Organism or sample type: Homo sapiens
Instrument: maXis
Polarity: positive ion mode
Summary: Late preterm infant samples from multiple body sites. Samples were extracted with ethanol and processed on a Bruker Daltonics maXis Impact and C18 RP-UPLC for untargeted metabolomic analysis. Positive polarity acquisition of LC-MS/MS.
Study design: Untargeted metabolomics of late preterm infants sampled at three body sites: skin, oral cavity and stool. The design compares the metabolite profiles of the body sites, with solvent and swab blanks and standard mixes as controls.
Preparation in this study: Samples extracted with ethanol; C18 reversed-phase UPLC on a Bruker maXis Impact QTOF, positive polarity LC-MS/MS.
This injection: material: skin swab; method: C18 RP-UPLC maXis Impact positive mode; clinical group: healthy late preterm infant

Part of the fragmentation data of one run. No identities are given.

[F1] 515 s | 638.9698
# m/z,Abundance
175.1356,53.2
309.2890,29.5
325.2075,100.0
326.2077,24.6
337.1133,45.1
389.2562,35.9
447.3005,26.2
621.4365,26.2
637.3693,26.2
637.4148,44.9

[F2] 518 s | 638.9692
# m/z,Abundance
157.1036,24.0
325.2039,100.0
337.1081,67.4
637.4055,23.7
637.4547,35.4

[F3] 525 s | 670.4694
# m/z,Abundance
117.0917,3.9
245.1448,2.2
337.1067,1.8
667.4187,4.2
667.5245,2.6
668.4156,2.9
668.5200,2.1
670.4662,100.0

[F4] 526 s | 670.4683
# m/z,Abundance
117.0910,1.3
175.1384,1.2
325.2070,0.9
389.2572,1.2
447.2753,0.9
505.3484,1.0
563.3800,0.9
667.4211,1.9
667.5284,1.7
668.4188,1.8
670.4681,100.0

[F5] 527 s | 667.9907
# m/z,Abundance
117.0920,100.0
175.1362,81.4
325.2103,57.1
447.2938,85.9
505.3475,65.4
563.3892,91.7
665.4899,85.9

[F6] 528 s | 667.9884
# m/z,Abundance
117.0944,82.8
175.1359,65.5
331.2152,50.0
389.2609,79.9
447.2983,100.0
505.3388,45.4
563.3947,85.0
621.4294,54.0
664.4813,58.6
665.4335,59.8
665.4908,75.9

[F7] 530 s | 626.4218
# m/z,Abundance
393.9828,2.8
478.0050,3.3
478.9993,3.4
540.0153,2.6
541.0143,8.5
542.0221,3.0
559.0259,2.5
603.4165,1.9
603.9200,2.1
623.0427,100.0
623.3874,5.2
623.4482,2.7
624.0461,24.2
626.4207,33.3

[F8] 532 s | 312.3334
# m/z,Abundance
88.0743,3.5
105.0351,16.0
149.0616,50.6
310.3240,3.9
312.3325,100.0

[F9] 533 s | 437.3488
# m/z,Abundance
137.1004,1.4
149.0967,2.3
149.1316,2.4
163.1489,1.4
173.1356,1.6
177.1674,1.5
189.1694,2.3
191.1813,1.7
235.1733,2.3
287.2397,4.6
419.3431,2.0
420.3422,1.3
423.3657,2.5
437.3485,100.0

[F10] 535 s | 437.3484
# m/z,Abundance
109.1018,4.2
121.1056,4.9
131.0879,4.5
135.1167,6.8
137.1285,5.6
147.1171,4.2
149.1356,5.8
161.1347,7.5
177.1668,6.1
189.1673,9.6
191.1823,9.7
233.1927,5.5
287.2404,18.4
437.3490,100.0

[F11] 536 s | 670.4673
# m/z,Abundance
187.0306,4.9
197.0105,9.1
215.0242,4.0
407.2155,3.9
667.4105,15.5
667.5228,4.3
668.4498,9.2
670.4646,100.0

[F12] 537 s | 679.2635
# m/z,Abundance
87.0448,1.7
117.0909,4.2
175.1371,2.9
337.1104,47.1
338.1141,9.4
339.1140,1.4
365.1431,100.0
366.1453,23.5
367.1476,3.5
676.4765,1.5
677.4175,3.1

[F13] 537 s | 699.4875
# m/z,Abundance
117.0936,1.3
186.1255,2.6
337.1095,2.7
447.2991,2.0
697.4551,1.2
699.4874,100.0

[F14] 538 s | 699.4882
# m/z,Abundance
117.0919,2.5
175.1320,1.7
337.1100,1.3
389.2609,1.3
447.3067,1.0
459.3294,0.9
505.3398,1.0
563.3909,1.6
679.4716,1.0
699.4868,100.0

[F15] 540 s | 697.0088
# m/z,Abundance
117.0915,74.7
157.1236,45.7
233.1776,75.8
337.1044,63.4
389.2579,94.6
447.2938,48.9
505.3329,83.9
563.3882,100.0
621.4280,55.9
622.4375,51.6
679.4648,65.6
693.4515,45.2
694.4829,71.5
695.4825,100.0

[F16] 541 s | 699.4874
# m/z,Abundance
99.0822,0.6
117.0924,1.2
175.1316,0.6
233.1746,0.6
337.1111,0.9
389.2596,1.1
447.3049,0.7
505.3376,0.6
563.3868,1.6
564.3936,0.8
621.4238,0.9
665.6022,0.7
679.4717,0.9
699.4874,100.0

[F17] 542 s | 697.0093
# m/z,Abundance
186.1231,47.4
233.1842,50.0
331.2168,52.1
384.3344,75.8
389.2576,100.0
447.2999,86.1
505.3431,95.9
563.3900,76.8
621.4230,61.9
665.5982,44.3
679.4714,43.3
693.4646,63.9
694.4655,96.9
695.4743,73.2

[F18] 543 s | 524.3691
# m/z,Abundance
522.6027,10.5
524.3674,100.0

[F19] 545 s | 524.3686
# m/z,Abundance
522.6011,7.0
524.3688,100.0

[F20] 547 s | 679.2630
# m/z,Abundance
108.0845,2.9
115.0760,2.5
117.0936,2.5
337.1103,47.2
338.1135,7.8
364.3651,7.9
365.1416,100.0
366.1457,20.4
367.1454,3.3
381.3906,24.1
382.3911,3.8
645.6395,26.7
646.6387,8.0
677.4521,5.3

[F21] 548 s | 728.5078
# m/z,Abundance
233.1880,2.0
724.9799,4.8
725.4389,2.5
725.5086,17.1
725.8403,21.9
726.1744,17.4
726.5109,6.9
726.8517,2.4
728.5084,100.0

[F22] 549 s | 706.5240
# m/z,Abundance
87.0442,8.4
99.0808,7.4
108.0860,9.6
117.0909,15.5
175.1376,17.6
233.1752,13.0
337.1065,11.1
365.1406,100.0
366.1468,18.1
667.6191,7.4
702.9629,8.0
703.4761,13.0
703.5435,10.4
703.6481,10.5

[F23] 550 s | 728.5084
# m/z,Abundance
175.1338,1.4
313.2000,0.8
447.3004,1.1
448.3022,0.7
505.3321,1.2
563.3840,1.0
679.4742,1.1
724.9797,1.1
725.5069,5.7
725.6042,0.8
725.8368,5.8
726.1760,4.6
726.5074,2.7
728.5081,100.0

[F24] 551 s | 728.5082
# m/z,Abundance
117.0944,1.4
157.1034,0.9
157.1263,0.9
175.1323,1.4
186.1269,0.8
389.2509,1.2
447.2951,1.0
505.3444,1.3
563.3806,0.9
725.5060,3.1
725.8392,4.8
726.1769,4.0
726.5041,2.0
728.5077,100.0

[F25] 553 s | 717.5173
# m/z,Abundance
99.0812,33.6
115.0762,34.3
117.0921,86.8
157.1054,32.4
175.1354,60.8
233.1773,34.3
313.2007,32.5
331.2148,45.6
389.2560,93.6
447.3004,100.0
505.3427,76.8
563.3826,66.1
621.4265,83.2
679.4735,66.2

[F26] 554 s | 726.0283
# m/z,Abundance
117.0907,27.2
175.1342,29.7
186.1250,18.9
337.1111,100.0
389.2552,34.1
447.3020,38.9
505.3447,36.0
563.3802,29.5
564.3889,26.8
621.4368,23.1
679.4698,16.7
723.4059,71.1
724.4135,36.3
724.4771,19.5

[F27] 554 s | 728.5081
# m/z,Abundance
117.0928,1.6
157.1042,1.4
175.1347,1.2
186.1236,0.7
337.1110,1.9
389.2545,0.9
447.2941,1.6
505.3434,0.9
563.3903,0.9
725.5079,3.2
725.8395,6.5
726.1720,3.1
726.5140,1.6
728.5084,100.0

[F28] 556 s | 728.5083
# m/z,Abundance
117.0923,1.3
157.1059,0.8
337.1092,2.9
389.2563,0.9
447.2986,1.0
505.3328,1.0
563.3850,1.5
621.4263,1.1
725.5060,6.2
725.8441,6.3
726.1708,6.4
726.5108,2.1
726.8508,1.0
728.5063,100.0

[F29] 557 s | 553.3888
# m/z,Abundance
550.6351,8.2
551.3652,1.2
551.6420,3.6
553.3899,100.0

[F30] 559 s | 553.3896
# m/z,Abundance
550.6395,6.3
551.6432,6.3
553.3903,100.0

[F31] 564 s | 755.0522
# m/z,Abundance
115.0774,37.2
117.0920,37.9
175.1348,79.8
186.1260,72.6
313.2029,34.7
331.2244,53.6
389.2567,65.9
447.2992,100.0
505.3441,64.4
506.3503,35.0
563.3806,59.0
621.4293,79.2
679.4727,65.9
737.5118,55.9

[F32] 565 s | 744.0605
# m/z,Abundance
115.0759,29.6
117.0918,63.2
157.1226,35.3
175.1348,71.4
233.1772,36.2
331.2145,36.8
389.2562,71.1
447.2998,100.0
505.3402,91.9
506.3455,31.6
563.3832,75.4
621.4299,62.2
679.4705,58.9
737.5150,38.0

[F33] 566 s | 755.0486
# m/z,Abundance
115.0765,47.7
117.0901,83.0
175.1355,57.0
186.1266,34.8
233.1772,28.0
337.1140,35.1
389.2573,73.1
447.3014,85.5
503.3266,39.5
505.3377,100.0
563.3851,57.8
621.4298,31.8
679.4715,32.9
737.5113,38.1

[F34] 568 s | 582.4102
# m/z,Abundance
558.0229,1.6
579.3587,6.0
580.3663,2.3
582.4095,100.0

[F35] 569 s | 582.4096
# m/z,Abundance
173.1540,1.3
579.3633,2.0
580.3549,1.2
582.4105,100.0

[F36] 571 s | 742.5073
# m/z,Abundance
115.0777,7.2
117.0911,4.6
175.1328,5.6
331.2137,4.8
387.2383,5.1
389.2587,9.0
447.3041,3.9
505.3317,4.6
563.3867,5.2
619.4095,3.5
621.4256,4.7
719.4974,4.5
737.5115,4.9
742.5045,100.0

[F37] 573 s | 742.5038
# m/z,Abundance
115.0770,4.0
445.2853,3.9
505.3421,3.7
563.3777,3.2
719.5082,3.3
737.5137,3.1
742.5024,100.0

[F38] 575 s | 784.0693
# m/z,Abundance
117.0910,100.0
175.1359,66.9
186.1232,53.6
215.1443,47.5
233.1748,58.2
389.2553,98.5
447.3014,86.3
505.3454,66.6
563.3885,89.7
621.4250,74.1
679.4665,40.7
698.4612,39.9
725.5016,51.7
737.5098,60.8

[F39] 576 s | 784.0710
# m/z,Abundance
117.0925,100.0
175.1334,59.5
215.1476,71.4
244.1679,41.5
389.2533,66.0
447.2987,89.5
505.3423,82.3
563.3816,73.5
621.4303,66.3
679.4761,67.3
680.4759,49.0
725.5152,48.6
725.8345,47.3
737.5080,70.4

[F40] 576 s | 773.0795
# m/z,Abundance
117.0927,60.9
157.1037,33.7
157.1253,27.7
175.1345,60.0
233.1776,44.7
331.2138,27.2
389.2576,70.4
447.2981,100.0
503.3218,27.7
505.3412,87.9
563.3823,66.8
621.4243,68.6
679.4701,55.7
737.5086,41.5

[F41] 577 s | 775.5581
# m/z,Abundance
115.0766,37.5
117.0924,99.6
157.1054,39.5
175.1349,71.4
186.1268,32.2
331.2135,35.3
389.2546,93.1
447.2987,96.0
505.3407,100.0
563.3837,72.0
564.3875,31.7
621.4288,88.3
679.4652,61.1
737.5128,48.5

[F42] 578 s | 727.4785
# m/z,Abundance
175.1352,4.6
725.5104,22.0
725.8392,37.2
727.4811,100.0

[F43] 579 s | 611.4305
# m/z,Abundance
173.1580,1.9
423.3658,7.6
424.3734,1.8
611.4295,100.0

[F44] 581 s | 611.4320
# m/z,Abundance
173.1561,0.9
423.3660,1.2
611.4298,100.0

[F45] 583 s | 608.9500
# m/z,Abundance
423.3684,100.0

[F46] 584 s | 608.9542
# m/z,Abundance
115.1126,96.5
423.3720,100.0

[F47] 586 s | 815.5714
# m/z,Abundance
117.0929,0.7
157.1004,0.8
157.1217,0.9
175.1371,1.1
186.1297,1.0
389.2582,1.7
447.2895,1.0
505.3418,1.1
563.3828,1.0
564.3931,0.8
621.4260,1.9
679.4674,1.1
738.5211,0.8
815.5696,100.0

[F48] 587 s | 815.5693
# m/z,Abundance
117.0899,1.0
186.1237,0.8
215.1496,0.8
337.1114,1.2
389.2583,1.9
447.2963,1.7
505.3386,2.1
563.3856,1.6
564.3868,0.7
621.4265,1.5
622.4356,0.7
679.4700,0.8
680.4669,0.7
815.5695,100.0

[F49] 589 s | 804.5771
# m/z,Abundance
115.0751,31.2
117.0914,87.2
157.1060,36.6
175.1343,49.7
233.1774,40.2
389.2567,77.3
447.2991,100.0
505.3401,79.9
563.3840,77.2
621.4273,70.8
622.4279,30.7
679.4680,61.5
737.5139,44.9
795.5525,29.0

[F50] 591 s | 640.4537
# m/z,Abundance
337.1077,2.5
640.4512,100.0

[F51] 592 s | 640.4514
# m/z,Abundance
173.1565,2.1
190.9055,0.7
337.1046,1.0
640.4520,100.0

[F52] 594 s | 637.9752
# m/z,Abundance
173.1555,100.0
337.1070,60.3

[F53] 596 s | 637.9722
# m/z,Abundance
173.1541,74.7
325.2054,100.0

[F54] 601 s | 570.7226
# m/z,Abundance
155.0791,3.3
174.0731,6.3
175.0709,2.5
204.0917,2.3
209.0347,2.0
232.1186,3.1
233.1167,2.7
261.1252,2.0
505.3303,2.1
570.7216,100.0

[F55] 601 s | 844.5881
# m/z,Abundance
117.0896,1.6
186.1247,1.2
215.1483,1.2
337.1101,2.6
389.2562,1.1
447.2999,3.7
505.3359,1.5
563.3776,1.4
621.4245,1.6
679.4754,1.8
737.5146,1.1
795.5622,2.2
844.5881,100.0

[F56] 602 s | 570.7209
# m/z,Abundance
155.0816,3.2
174.0691,3.4
203.0965,6.0
204.0963,3.5
232.1144,5.0
233.1208,3.7
249.0644,2.8
337.1049,2.8
563.3900,2.6
570.7228,100.0

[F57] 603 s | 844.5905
# m/z,Abundance
115.0742,1.4
117.0899,2.4
157.1127,1.3
175.1355,1.8
337.1076,3.5
389.2607,1.2
447.2949,1.9
505.3554,1.6
563.3876,2.0
621.4230,2.0
679.4659,1.6
795.5695,1.2
844.5908,100.0

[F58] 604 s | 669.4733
# m/z,Abundance
173.1577,1.6
667.4083,6.7
669.4732,100.0

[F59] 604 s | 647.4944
# m/z,Abundance
117.0915,26.2
173.1567,5.7
174.1590,4.9
175.1362,15.5
233.1774,5.4
337.1079,100.0
338.1091,11.3

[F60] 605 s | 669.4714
# m/z,Abundance
173.1545,2.3
667.4136,4.2
669.4725,100.0

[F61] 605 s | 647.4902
# m/z,Abundance
59.0490,9.2
115.1123,9.0
116.1152,5.9
117.0914,23.2
173.1562,14.1
175.1368,23.2
233.1785,5.4
337.1085,100.0
338.1138,7.3

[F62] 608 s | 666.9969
# m/z,Abundance
115.1092,100.0
173.1576,98.7

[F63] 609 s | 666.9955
# m/z,Abundance
663.4726,100.0

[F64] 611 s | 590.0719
# m/z,Abundance
155.0786,2.1
174.0717,2.0
176.0691,2.2
203.0944,4.1
249.0649,2.8
389.2585,2.1
563.3740,2.6
590.0699,100.0

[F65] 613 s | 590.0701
# m/z,Abundance
155.0793,2.9
174.0745,4.9
175.0704,2.1
203.0962,2.4
209.0344,1.5
232.1174,2.6
233.1136,1.6
249.0670,3.4
389.2452,1.4
423.1754,1.3
438.2936,1.6
447.3030,1.4
505.3418,1.3
590.0693,100.0

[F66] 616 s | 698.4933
# m/z,Abundance
698.4906,100.0

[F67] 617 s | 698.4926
# m/z,Abundance
173.1542,2.3
698.4926,100.0

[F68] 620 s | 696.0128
# m/z,Abundance
173.1564,100.0
185.1323,61.9

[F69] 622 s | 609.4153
# m/z,Abundance
249.0708,2.4
447.2962,2.5
609.4182,100.0

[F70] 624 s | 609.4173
# m/z,Abundance
155.0789,2.2
174.0725,2.4
203.0939,2.3
233.1103,1.2
249.0678,3.0
261.1325,2.0
307.1091,1.5
331.2094,1.5
389.2536,1.7
409.2776,1.3
447.2954,1.4
505.3378,2.0
563.3932,1.3
609.4173,100.0

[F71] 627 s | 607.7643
# m/z,Abundance
117.0900,60.6
155.0797,100.0
174.0737,56.7
175.1360,50.4
203.0950,73.6
232.1158,92.9
233.1145,63.4
261.1336,94.9
313.2050,67.3
365.1398,53.2
389.2502,64.2
409.7683,51.6
438.2927,56.3
447.2954,62.6

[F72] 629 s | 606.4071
# m/z,Abundance
117.0912,69.2
174.0727,100.0
175.0720,45.2
203.0957,65.7
232.1178,94.0
249.0642,53.4
261.1399,38.2
380.2460,68.6
389.2512,72.8
409.2675,51.2
409.7705,45.6
447.3026,71.7
563.3744,49.8
603.4194,39.6

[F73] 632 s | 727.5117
# m/z,Abundance
727.4226,3.7
727.5126,100.0
727.8823,3.3

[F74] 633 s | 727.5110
# m/z,Abundance
173.1537,4.3
727.5137,100.0

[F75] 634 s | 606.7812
# m/z,Abundance
99.0809,55.3
108.0862,64.3
117.0913,100.0
157.1235,30.4
174.0717,39.8
175.1324,48.9
203.0989,38.0
409.2697,33.8

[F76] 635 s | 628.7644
# m/z,Abundance
174.0766,2.1
175.0869,1.9
203.0937,2.4
232.1167,2.9
261.1401,1.9
286.8900,2.8
380.2462,2.0
385.9000,2.0
389.2586,1.9
447.2975,3.1
467.3240,2.6
563.3674,2.0
621.4293,1.8
628.7632,100.0

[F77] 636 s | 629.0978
# m/z,Abundance
117.0924,2.9
155.0832,1.9
203.0921,1.8
204.0914,2.1
268.8771,2.1
380.2461,3.1
389.2625,2.2
409.2699,2.0
438.7888,2.2
496.3326,2.1
505.3353,2.7
563.3762,2.3
621.4225,2.4
629.0980,100.0

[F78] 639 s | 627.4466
# m/z,Abundance
117.0920,20.4
155.0794,17.8
174.0735,17.9
203.0936,17.0
204.0913,14.9
232.1144,21.6
290.1560,13.6
438.2881,15.1
447.3001,17.8
505.3388,18.3
563.3817,17.3
621.4218,18.0
624.0389,100.0
625.0385,23.5

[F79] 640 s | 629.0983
# m/z,Abundance
117.0888,2.2
175.0695,1.3
175.1336,1.6
203.0945,1.3
232.1142,1.6
286.8902,1.3
380.2471,1.4
389.2550,1.8
438.2901,1.6
447.2979,2.8
505.3407,3.0
563.3843,2.2
621.4226,2.0
629.0978,100.0

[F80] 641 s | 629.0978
# m/z,Abundance
117.0899,1.4
174.0726,1.7
204.0932,2.4
249.0560,1.4
380.2528,1.7
409.2716,1.4
438.2872,1.6
447.2950,2.5
467.3119,1.5
505.3363,2.6
525.3571,1.3
563.3812,1.9
621.4241,2.8
629.0980,100.0

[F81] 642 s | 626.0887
# m/z,Abundance
389.2563,2.2
447.2943,2.9
467.3104,2.2
477.9931,2.2
478.9874,3.7
540.0126,3.4
541.0143,10.3
559.0217,2.8
621.4253,2.2
622.0346,11.2
623.0363,100.0
623.3883,4.6
624.0378,18.1
624.3793,2.0

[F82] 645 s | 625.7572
# m/z,Abundance
331.9561,3.1
393.9740,4.5
413.9756,3.5
455.9884,3.0
475.9939,3.7
477.9953,7.1
478.9931,2.9
540.0100,15.8
541.0072,7.3
558.0189,6.2
622.0334,84.1
623.0359,100.0
623.3851,4.2
624.0379,17.4

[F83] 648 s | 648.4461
# m/z,Abundance
117.0909,3.6
175.0680,2.8
203.0925,2.7
337.1076,55.8
338.1107,7.9
380.2462,3.5
409.2716,5.2
409.7704,2.7
438.2920,4.9
447.2958,4.0
524.3492,2.7
621.4146,4.3
648.4453,100.0

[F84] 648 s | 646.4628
# m/z,Abundance
187.1312,20.4
313.2003,20.9
337.1072,100.0
342.2259,21.4
409.2656,28.6
409.7704,20.4
447.2953,22.4
467.3103,36.1
505.3373,31.1
563.3817,18.9
621.4289,23.1
622.4567,22.9

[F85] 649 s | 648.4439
# m/z,Abundance
337.1064,21.0
338.1073,3.0
380.2526,2.2
389.2567,4.1
409.2716,2.2
438.2936,2.3
447.2978,3.0
467.3105,3.6
505.3351,3.9
554.3797,2.1
563.3934,1.8
621.4255,3.5
622.4326,1.8
648.4435,100.0

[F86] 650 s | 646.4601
# m/z,Abundance
117.0905,26.9
157.1026,25.6
337.1097,100.0
389.2498,37.4
409.2693,42.6
409.7812,28.8
438.2917,42.4
447.2958,33.0
467.3148,34.0
503.3206,19.5
505.3358,31.3
563.3798,32.4
621.4205,54.4
622.4276,27.5

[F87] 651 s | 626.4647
# m/z,Abundance
99.0821,1.9
117.0907,5.1
175.1335,3.9
456.9960,1.8
478.9927,2.8
541.0123,11.2
542.0142,2.0
559.0264,3.2
622.0263,3.0
622.9572,2.7
623.0364,100.0
623.3853,4.7
624.0384,29.0
624.3893,2.8

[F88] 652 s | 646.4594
# m/z,Abundance
174.0716,70.8
203.0958,45.8
313.1995,47.7
337.1050,100.0
371.2403,46.3
380.7480,49.6
389.2548,63.3
409.2717,74.8
409.7687,49.6
438.2902,59.7
447.3015,69.5
505.3383,66.9
563.3817,50.8
621.4169,55.4

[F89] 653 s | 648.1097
# m/z,Abundance
175.1340,1.7
331.2100,1.9
337.1070,12.2
389.2512,4.3
409.2656,2.3
438.2901,2.2
438.7856,2.3
447.2979,4.1
467.3109,2.2
496.3316,2.0
505.3379,3.9
563.3724,2.0
621.4203,5.5
648.1111,100.0

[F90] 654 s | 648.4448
# m/z,Abundance
117.0920,2.0
174.0721,2.2
337.1071,9.1
380.2474,3.0
389.2531,2.2
409.2698,2.8
438.2913,2.1
447.2973,2.8
467.3147,2.3
496.3339,1.9
505.3400,3.1
563.3799,2.6
621.4231,3.1
648.4447,100.0

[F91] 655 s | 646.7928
# m/z,Abundance
232.1164,30.8
337.1050,100.0
351.2286,32.9
389.2545,53.4
409.2691,42.4
438.2914,63.3
438.7957,36.5
447.2982,65.3
467.3103,68.1
467.8136,32.8
496.3357,31.0
505.3428,56.5
563.3754,39.7
621.4214,52.0
